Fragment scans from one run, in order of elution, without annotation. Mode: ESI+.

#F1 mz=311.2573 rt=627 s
Dominant [> 50 %]: m/z 311.257
Major [20–50 %]: m/z 83.086,97.101
Minor [5–20 %]: m/z 81.070,85.101,93.070,95.086,107.086,109.101,111.117,121.101,123.117,135.117,149.133,251.200,279.195,297.206
Trace [≤ 5 %]: m/z 79.054,97.065,233.190,279.231,293.247

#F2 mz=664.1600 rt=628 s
Dominant [> 50 %]: m/z 457.233,500.274
Major [20–50 %]: m/z 439.224,459.250
Minor [5–20 %]: m/z 81.070,120.966,184.073,195.003,309.242,337.273,441.240,475.131,502.290
Trace [≤ 5 %]: m/z 93.070,95.086,97.101,109.101,121.101,123.117,176.992,311.256,339.291

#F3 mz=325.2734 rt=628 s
Dominant [> 50 %]: m/z 325.273
Major [20–50 %]: m/z 81.070,95.086
Minor [5–20 %]: m/z 79.054,83.086,93.070,97.101,107.086,109.101,111.117,121.101,123.117,135.117,149.133,176.108
Trace [≤ 5 %]: m/z 97.065,111.080,125.096,137.133,233.226,251.237,293.209

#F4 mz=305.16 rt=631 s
Dominant [> 50 %]: m/z 129.018
Major [20–50 %]: m/z 157.013,185.081
Minor [5–20 %]: m/z 139.003
Trace [≤ 5 %]: m/z 111.008,147.029

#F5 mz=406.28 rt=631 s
Dominant [> 50 %]: m/z 129.018,185.081
Major [20–50 %]: m/z 259.154
Minor [5–20 %]: m/z 157.013
Trace [≤ 5 %]: m/z 139.003,186.085

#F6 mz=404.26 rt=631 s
Dominant [> 50 %]: m/z 129.018,185.081
Major [20–50 %]: m/z 259.154
Minor [5–20 %]: m/z 157.013
Trace [≤ 5 %]: m/z 111.008,139.003

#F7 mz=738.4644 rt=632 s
Dominant [> 50 %]: m/z 129.018,185.081,259.154
Minor [5–20 %]: m/z 157.013,361.222,447.347
Trace [≤ 5 %]: m/z 139.003

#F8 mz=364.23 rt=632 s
Dominant [> 50 %]: m/z 129.018,130.022,131.023
Major [20–50 %]: m/z 132.026,185.081,186.084,187.086,188.089
Minor [5–20 %]: m/z 157.013,159.018
Trace [≤ 5 %]: m/z 111.008,112.011,139.003,140.006,141.007,158.017,160.021,262.162

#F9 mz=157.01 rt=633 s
Dominant [> 50 %]: m/z 111.008,139.003
Minor [5–20 %]: m/z 129.019,157.014
Trace [≤ 5 %]: m/z 115.964

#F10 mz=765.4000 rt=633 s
Dominant [> 50 %]: m/z 289.102
Major [20–50 %]: m/z 405.186
Minor [5–20 %]: m/z 257.040,303.117,331.112
Trace [≤ 5 %]: m/z 247.055,383.204

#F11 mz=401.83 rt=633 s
Dominant [> 50 %]: m/z 312.296
Minor [5–20 %]: m/z 81.070,184.208,383.351,387.090

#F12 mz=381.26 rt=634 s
Dominant [> 50 %]: m/z 129.018,130.022,131.023,186.084,187.086,188.089
Major [20–50 %]: m/z 129.048,132.026,145.043,185.081,262.162
Minor [5–20 %]: m/z 157.013,158.017,159.018,260.157,261.160,363.273,363.319,365.299
Trace [≤ 5 %]: m/z 95.086,107.085,109.102

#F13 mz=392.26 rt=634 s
Dominant [> 50 %]: m/z 129.018,185.081
Major [20–50 %]: m/z 98.984,259.154
Minor [5–20 %]: m/z 149.024,157.014
Trace [≤ 5 %]: m/z 111.008,139.004

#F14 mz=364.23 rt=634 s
Dominant [> 50 %]: m/z 129.018,130.022,131.023
Major [20–50 %]: m/z 132.026,185.081,186.084,187.086,188.089
Minor [5–20 %]: m/z 158.017
Trace [≤ 5 %]: m/z 157.013,159.018,315.195,346.251

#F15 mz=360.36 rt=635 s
Dominant [> 50 %]: m/z 360.363
Major [20–50 %]: m/z 91.054,268.300

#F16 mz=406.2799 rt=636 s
Dominant [> 50 %]: m/z 129.018,185.081
Major [20–50 %]: m/z 259.154
Minor [5–20 %]: m/z 157.013
Trace [≤ 5 %]: m/z 139.003

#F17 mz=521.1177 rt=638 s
Dominant [> 50 %]: m/z 223.064,225.043,299.061
Minor [5–20 %]: m/z 227.023,281.051,283.030
Trace [≤ 5 %]: m/z 91.057,167.056,344.977,447.346

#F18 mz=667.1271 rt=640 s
Dominant [> 50 %]: m/z 195.003,503.238
Major [20–50 %]: m/z 176.992,505.254
Minor [5–20 %]: m/z 95.086,269.039,309.242,311.258,411.191,485.227
Trace [≤ 5 %]: m/z 81.070,93.070,107.085,109.101,121.101,349.235,413.207,429.201

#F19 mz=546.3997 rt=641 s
Dominant [> 50 %]: m/z 89.060,133.086
Major [20–50 %]: m/z 121.065,165.091,247.206,291.231,403.232,529.373
Minor [5–20 %]: m/z 85.101,87.044,135.080,147.081,149.096,163.111,177.112,209.117,335.258,447.344
Trace [≤ 5 %]: m/z 95.085,131.071,191.106,211.133

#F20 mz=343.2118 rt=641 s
Dominant [> 50 %]: m/z 157.013
Major [20–50 %]: m/z 139.003
Minor [5–20 %]: m/z 105.034,163.076
Trace [≤ 5 %]: m/z 81.070,95.086,107.085,109.101,111.008,121.101,308.265

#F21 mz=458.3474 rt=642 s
Dominant [> 50 %]: m/z 89.060,121.065,133.086,165.091,315.180
Major [20–50 %]: m/z 85.101,209.117,247.206,291.231,441.321
Minor [5–20 %]: m/z 93.070,147.081,149.096,177.113,227.128,447.348
Trace [≤ 5 %]: m/z 87.044,91.054,135.081,163.112,271.154,335.258

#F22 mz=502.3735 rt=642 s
Dominant [> 50 %]: m/z 89.060,121.065,133.086,359.207
Major [20–50 %]: m/z 165.091,291.231,485.348
Minor [5–20 %]: m/z 85.101,87.044,93.070,119.086,135.080,147.080,149.096,163.112,177.112,209.118,247.206,447.348
Trace [≤ 5 %]: m/z 107.049,119.049,271.155

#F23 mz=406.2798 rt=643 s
Dominant [> 50 %]: m/z 129.018,185.081
Major [20–50 %]: m/z 259.154
Minor [5–20 %]: m/z 143.035,157.014,199.098

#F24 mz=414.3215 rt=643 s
Dominant [> 50 %]: m/z 121.065,271.154
Major [20–50 %]: m/z 89.060,133.086,165.091
Minor [5–20 %]: m/z 85.101,93.070,147.081,177.112,183.101,209.117,247.205,291.232,397.295
Trace [≤ 5 %]: m/z 87.043,95.049,119.085,163.111,227.128

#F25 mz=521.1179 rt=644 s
Dominant [> 50 %]: m/z 223.064,225.043,299.061
Major [20–50 %]: m/z 418.995
Minor [5–20 %]: m/z 91.058,167.055,227.022,281.050,283.030
Trace [≤ 5 %]: m/z 149.046,344.977,400.984,447.348,489.055

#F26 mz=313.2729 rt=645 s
Dominant [> 50 %]: m/z 313.273
Major [20–50 %]: m/z 95.086
Minor [5–20 %]: m/z 81.070,83.086,85.101,97.101,109.101,123.117,257.247
Trace [≤ 5 %]: m/z 89.060,97.065,103.075,111.117,112.888,117.091,121.101,137.132,149.133,151.148,165.164,239.237,295.203

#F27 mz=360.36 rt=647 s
Dominant [> 50 %]: m/z 360.363
Major [20–50 %]: m/z 91.054,268.300
Trace [≤ 5 %]: m/z 81.070,95.086,109.101,307.262

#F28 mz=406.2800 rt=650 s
Dominant [> 50 %]: m/z 129.018,185.081
Major [20–50 %]: m/z 259.154
Minor [5–20 %]: m/z 157.013
Trace [≤ 5 %]: m/z 81.070,95.086,130.022,131.023,159.017,159.091,186.086,206.054,248.979,298.203

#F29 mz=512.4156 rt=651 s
Dominant [> 50 %]: m/z 89.060,133.086
Minor [5–20 %]: m/z 85.101,177.112,257.248,327.201,447.347,495.389
Trace [≤ 5 %]: m/z 87.044,97.101,99.117,111.117,117.091,169.195,213.222,221.138,239.149,283.175,301.273

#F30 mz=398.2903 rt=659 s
Dominant [> 50 %]: m/z 117.055
Major [20–50 %]: m/z 255.123
Minor [5–20 %]: m/z 85.101,121.065,133.065,149.096,177.091
Trace [≤ 5 %]: m/z 105.070,135.081,165.091,227.128

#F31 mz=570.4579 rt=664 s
Dominant [> 50 %]: m/z 89.060,133.086
Major [20–50 %]: m/z 177.113
Minor [5–20 %]: m/z 85.101,87.044,117.091,271.262,371.228,553.433
Trace [≤ 5 %]: m/z 95.086,97.101,111.117,160.058,223.065,237.079,342.250

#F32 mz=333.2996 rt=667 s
Dominant [> 50 %]: m/z 89.060
Major [20–50 %]: m/z 151.097
Minor [5–20 %]: m/z 85.101,107.070,133.086
Trace [≤ 5 %]: m/z 87.044

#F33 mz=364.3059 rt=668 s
Dominant [> 50 %]: m/z 89.060,151.097
Major [20–50 %]: m/z 85.101,133.086,319.285
Minor [5–20 %]: m/z 117.055,161.081,179.092
Trace [≤ 5 %]: m/z 159.143,347.280

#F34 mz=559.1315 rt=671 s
Dominant [> 50 %]: m/z 559.131
Major [20–50 %]: m/z 91.057,358.068,359.067
Minor [5–20 %]: m/z 93.054,224.065,225.061,226.063,227.039,287.008,288.008,301.059,302.059,303.057,357.069,360.067,374.102
Trace [≤ 5 %]: m/z 92.057,226.042,228.041,289.003,304.057

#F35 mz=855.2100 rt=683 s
Dominant [> 50 %]: m/z 91.057,855.206
Major [20–50 %]: m/z 167.055
Minor [5–20 %]: m/z 149.045,223.064,225.043,285.008,286.010,287.006,299.060,300.060,301.059,355.071,356.073,357.070,358.068,359.029,360.030,361.028,415.036,418.996,419.997

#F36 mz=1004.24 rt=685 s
Dominant [> 50 %]: m/z 1004.245
Major [20–50 %]: m/z 91.057
Minor [5–20 %]: m/z 149.046,167.056,285.010,286.009,287.008,299.061,300.062,301.060,355.070,356.073,357.069,358.067,359.067,360.029,361.026,362.027
Trace [≤ 5 %]: m/z 93.054,225.042,359.028,447.346

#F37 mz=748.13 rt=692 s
Dominant [> 50 %]: m/z 91.057,167.056,299.061
Major [20–50 %]: m/z 149.045,223.064,225.044,239.095,475.005,534.968,608.992
Minor [5–20 %]: m/z 221.084,227.023,281.051,283.030,418.995,491.035,552.978,697.057
Trace [≤ 5 %]: m/z 344.978,415.036,447.349,623.043

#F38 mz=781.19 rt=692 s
Dominant [> 50 %]: m/z 781.189
Major [20–50 %]: m/z 91.057
Minor [5–20 %]: m/z 167.056,223.064,225.043,286.010,287.008,299.060,300.063,301.059,302.060,355.071,356.071,357.068,358.069,359.030,360.030,361.027
Trace [≤ 5 %]: m/z 225.062,226.044,362.027,432.091

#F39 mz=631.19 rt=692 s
Dominant [> 50 %]: m/z 91.057,356.072,357.069,358.069
Major [20–50 %]: m/z 223.064,224.065,285.009,286.010,287.007,299.060,300.061,301.059,302.060,355.071,362.027
Minor [5–20 %]: m/z 93.054,227.040,288.006,360.029,361.027,372.103,374.102

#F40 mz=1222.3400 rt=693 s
Dominant [> 50 %]: m/z 91.057,285.009,299.061,355.070,359.029
Major [20–50 %]: m/z 167.056,225.043,300.061,356.073,357.069,360.029,371.102,429.089
Minor [5–20 %]: m/z 149.045,239.095,268.978,286.010,287.008,301.060,361.027,430.088,447.347

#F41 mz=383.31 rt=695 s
Dominant [> 50 %]: m/z 383.313
Minor [5–20 %]: m/z 267.121,327.142
Trace [≤ 5 %]: m/z 100.076,207.062,281.136

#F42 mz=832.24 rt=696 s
Dominant [> 50 %]: m/z 91.057,239.095,299.061,355.070
Major [20–50 %]: m/z 167.055,225.043,285.009,359.029
Minor [5–20 %]: m/z 149.045,221.084,268.977,281.050,283.031,303.020,344.976,373.081,415.038,418.997,429.088,447.346
Trace [≤ 5 %]: m/z 227.023,295.101

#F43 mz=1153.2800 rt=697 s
Dominant [> 50 %]: m/z 1153.283
Major [20–50 %]: m/z 91.057,357.068
Minor [5–20 %]: m/z 92.056,167.056,262.311,285.008,286.008,287.006,299.061,300.063,301.059,318.318,355.072,358.070,359.029,360.028,361.026,362.027,431.093
Trace [≤ 5 %]: m/z 394.148,726.316

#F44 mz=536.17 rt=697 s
Dominant [> 50 %]: m/z 299.061
Major [20–50 %]: m/z 167.056
Minor [5–20 %]: m/z 91.057,149.045,225.043,239.095,281.050,283.030,344.977,359.029,415.037
Trace [≤ 5 %]: m/z 221.084,223.064,503.108

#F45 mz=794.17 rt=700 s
Dominant [> 50 %]: m/z 359.029,445.084
Major [20–50 %]: m/z 91.058,167.056
Minor [5–20 %]: m/z 107.052,149.046,163.061,181.071,225.044,344.977,357.012,371.067,415.038,534.968,608.989
Trace [≤ 5 %]: m/z 239.095,299.063,342.996,359.972,418.995,426.042,641.455

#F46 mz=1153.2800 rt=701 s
Dominant [> 50 %]: m/z 1153.283
Major [20–50 %]: m/z 91.057,301.060,357.068,358.068,362.028
Minor [5–20 %]: m/z 93.054,167.055,285.010,286.011,287.007,288.007,299.061,300.062,355.070,356.071,359.028,359.068,360.026,361.029,628.666
Trace [≤ 5 %]: m/z 382.903

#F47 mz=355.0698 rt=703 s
Dominant [> 50 %]: m/z 91.058,285.010,355.072
Minor [5–20 %]: m/z 82.945,90.977,268.979,303.016

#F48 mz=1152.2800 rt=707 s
Dominant [> 50 %]: m/z 91.057,357.069,1152.280
Major [20–50 %]: m/z 167.056,285.009,287.007,299.060,300.061,301.061,355.070,356.071,358.068,359.029,360.030,361.027,362.027,431.089
Minor [5–20 %]: m/z 225.043,286.009,359.068,363.026,447.346

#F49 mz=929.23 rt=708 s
Dominant [> 50 %]: m/z 91.057,929.227
Major [20–50 %]: m/z 167.056,299.062,300.063,355.071,357.069,359.029
Minor [5–20 %]: m/z 225.043,226.043,285.010,287.007,288.006,301.060,356.070,358.071,360.028,361.027,362.027,418.996,432.091,489.050

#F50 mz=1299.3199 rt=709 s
Dominant [> 50 %]: m/z 91.057,299.061,355.070,357.069
Major [20–50 %]: m/z 167.056,285.009,286.011,287.007,300.061,301.059,356.071,359.030,360.030,361.026
Minor [5–20 %]: m/z 149.045,225.042,239.094,302.059,358.069,359.067,362.026,431.087

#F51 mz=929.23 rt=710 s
Dominant [> 50 %]: m/z 91.057,929.226
Minor [5–20 %]: m/z 92.057,167.055,225.042,285.010,287.008,299.062,300.062,301.059,355.071,356.071,357.068,358.066,359.030,360.029,361.026,362.026,416.039,418.995,431.091,447.345

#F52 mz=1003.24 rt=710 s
Dominant [> 50 %]: m/z 91.057,1003.244
Major [20–50 %]: m/z 167.055,285.010,286.010,287.007,299.062,300.063,301.059,355.070,356.071,357.068,358.069,361.027,362.028
Minor [5–20 %]: m/z 225.043,268.980,288.008,359.029,359.068,360.031,431.084

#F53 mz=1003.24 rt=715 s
Dominant [> 50 %]: m/z 91.057,1003.246
Major [20–50 %]: m/z 167.056,285.009,287.007,299.061,300.061,301.059,355.069,356.071,357.068,358.068,361.027
Minor [5–20 %]: m/z 225.043,286.009,288.007,302.060,359.028,360.028,362.024,363.026,431.088

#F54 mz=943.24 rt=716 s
Dominant [> 50 %]: m/z 91.057,943.243
Major [20–50 %]: m/z 167.056,237.080,238.081,239.076,285.008,287.007,299.062,300.060,301.060,355.071,356.072,357.069,358.068,360.028,361.027
Minor [5–20 %]: m/z 286.008,359.029,359.067,362.027,432.087

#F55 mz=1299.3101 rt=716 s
Dominant [> 50 %]: m/z 91.057,299.061
Major [20–50 %]: m/z 167.056,285.008,286.011,287.007,300.063,301.060,355.070,356.071,357.068,359.028,360.030,361.027
Minor [5–20 %]: m/z 225.043,239.095,358.069,362.027,373.096,429.090,430.090,1299.319

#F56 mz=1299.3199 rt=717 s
Dominant [> 50 %]: m/z 91.057,355.070,356.070,357.068
Major [20–50 %]: m/z 167.056,285.009,286.011,287.006,299.061,300.061,301.059,358.067,359.028,360.030,361.026
Minor [5–20 %]: m/z 92.057,93.054,225.042,226.044,302.058,362.028,430.091

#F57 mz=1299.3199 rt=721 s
Dominant [> 50 %]: m/z 91.057,299.062,355.071,356.071
Major [20–50 %]: m/z 167.056,225.043,285.009,286.010,287.007,300.063,301.059,357.068,359.029,360.029,361.027
Minor [5–20 %]: m/z 239.095,302.060,358.069,359.066,362.028,429.091,431.086

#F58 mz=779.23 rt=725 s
Dominant [> 50 %]: m/z 91.057,299.061
Major [20–50 %]: m/z 167.056,223.064,225.044,285.008,286.010,287.007,300.061,301.059,355.070,356.071,357.068,358.070,359.030,360.029,361.027
Minor [5–20 %]: m/z 149.045,226.043,302.058,362.027,373.098

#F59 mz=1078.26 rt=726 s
Dominant [> 50 %]: m/z 1078.265
Major [20–50 %]: m/z 91.058,357.068
Minor [5–20 %]: m/z 93.055,167.056,285.010,287.008,299.061,300.064,301.059,302.061,355.070,356.072,358.071,359.030,359.070,360.030,361.030,363.024
Trace [≤ 5 %]: m/z 286.012,375.091,860.150

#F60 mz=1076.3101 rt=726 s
Dominant [> 50 %]: m/z 91.057,285.009,357.069
Major [20–50 %]: m/z 167.056,225.043,286.009,287.007,299.061,300.062,301.059,355.070,356.072,359.028,360.030,361.027
Minor [5–20 %]: m/z 149.045,268.978,288.008,358.068,362.027,429.090,431.086

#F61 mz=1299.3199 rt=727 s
Dominant [> 50 %]: m/z 91.057,356.070
Major [20–50 %]: m/z 167.055,225.044,285.009,287.007,299.060,300.063,301.058,355.070,357.068,359.029,360.030,361.028
Minor [5–20 %]: m/z 93.054,239.095,286.010,302.059,358.068,362.028,431.087,1299.307

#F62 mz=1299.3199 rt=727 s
Dominant [> 50 %]: m/z 91.057,299.061,355.071,357.070
Major [20–50 %]: m/z 167.055,285.010,286.009,287.007,300.063,301.060,356.072,358.069,359.028,360.030,361.027,431.085
Minor [5–20 %]: m/z 149.045,225.043,268.979,359.067,430.089,1299.314

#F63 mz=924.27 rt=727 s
Dominant [> 50 %]: m/z 91.057,285.009,299.062,355.070,359.029
Major [20–50 %]: m/z 167.056,429.089
Minor [5–20 %]: m/z 149.045,223.064,225.043,239.096,268.979,281.050,303.018,342.997,371.101,373.082,445.085
Trace [≤ 5 %]: m/z 178.943,227.021,237.078,758.272

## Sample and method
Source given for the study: environmental samples
Instrument: Q Exactive
Preparation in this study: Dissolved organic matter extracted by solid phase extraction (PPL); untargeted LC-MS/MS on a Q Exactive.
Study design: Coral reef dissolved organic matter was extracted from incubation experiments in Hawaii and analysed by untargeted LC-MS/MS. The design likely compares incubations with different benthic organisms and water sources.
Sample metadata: setting: coral reef incubation experiment; extract: solid phase extraction PPL; material: coral reef dissolved organic matter (PPL extract)
Data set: Coral reef DOM - REACTOME Hawaii 2017
MassIVE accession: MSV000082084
